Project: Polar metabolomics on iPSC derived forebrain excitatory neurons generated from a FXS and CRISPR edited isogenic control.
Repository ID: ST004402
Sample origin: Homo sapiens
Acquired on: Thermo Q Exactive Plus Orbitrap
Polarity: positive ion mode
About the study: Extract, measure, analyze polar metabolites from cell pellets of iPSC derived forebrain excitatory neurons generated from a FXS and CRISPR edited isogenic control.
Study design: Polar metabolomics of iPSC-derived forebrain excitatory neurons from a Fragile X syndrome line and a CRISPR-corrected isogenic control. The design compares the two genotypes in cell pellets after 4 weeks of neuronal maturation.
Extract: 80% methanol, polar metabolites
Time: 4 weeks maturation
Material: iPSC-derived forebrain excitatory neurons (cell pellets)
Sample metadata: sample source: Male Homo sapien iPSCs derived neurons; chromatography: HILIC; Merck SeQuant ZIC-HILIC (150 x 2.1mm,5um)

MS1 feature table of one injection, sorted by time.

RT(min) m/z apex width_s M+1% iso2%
15.78 153.066 2.4e4 20 - -
15.83 241.216 2.6e4 26 - -
15.83 259.957 2.3e4 49 - -
15.83 260.997 2.0e4 15 - -
15.85 181.031 2.7e4 74 - -
15.85 192.175 2.4e4 9 - -
15.85 196.170 2.0e4 28 - -
15.87 181.122 2.6e4 42 - -
15.87 87.100 2.5e4 33 - -
15.87 203.184 2.5e4 29 - -
15.87 85.051 2.2e4 84 - -
15.87 316.961 2.2e4 12 - -
15.87 236.995 2.2e4 9 - -
15.87 187.108 2.0e4 25 - -
15.90 131.118 4.3e5 41 - -
15.90 123.092 2.4e4 41 - -
15.90 162.113 2.3e4 10 - -
15.90 285.181 1.9e4 12 - -
15.90 84.056 1.9e4 25 - -
15.92 74.095 1.0e5 26 - -
15.95 188.092 2.1e4 9 - -
15.97 131.118 4.6e5 20 - -
15.97 160.116 2.6e4 96 - -
15.97 252.159 2.3e4 13 - -
15.97 116.127 2.3e4 28 - -
15.97 173.128 2.1e4 39 - -
15.97 203.956 1.9e4 16 - -
15.99 108.056 2.5e4 41 - -
15.99 119.040 2.3e4 35 - -
15.99 183.169 2.0e4 13 - -
16.02 192.102 2.8e4 19 - -
16.02 238.144 2.4e4 28 - -
16.02 314.269 2.2e4 28 - -
16.02 203.107 2.2e4 20 - -
16.02 297.242 2.1e4 10 - -
16.04 283.165 2.3e4 19 - -
16.04 238.180 2.3e4 51 - -
16.04 137.107 2.2e4 13 - -
16.07 96.081 2.5e5 44 - -
16.07 212.085 5.0e4 74 - -
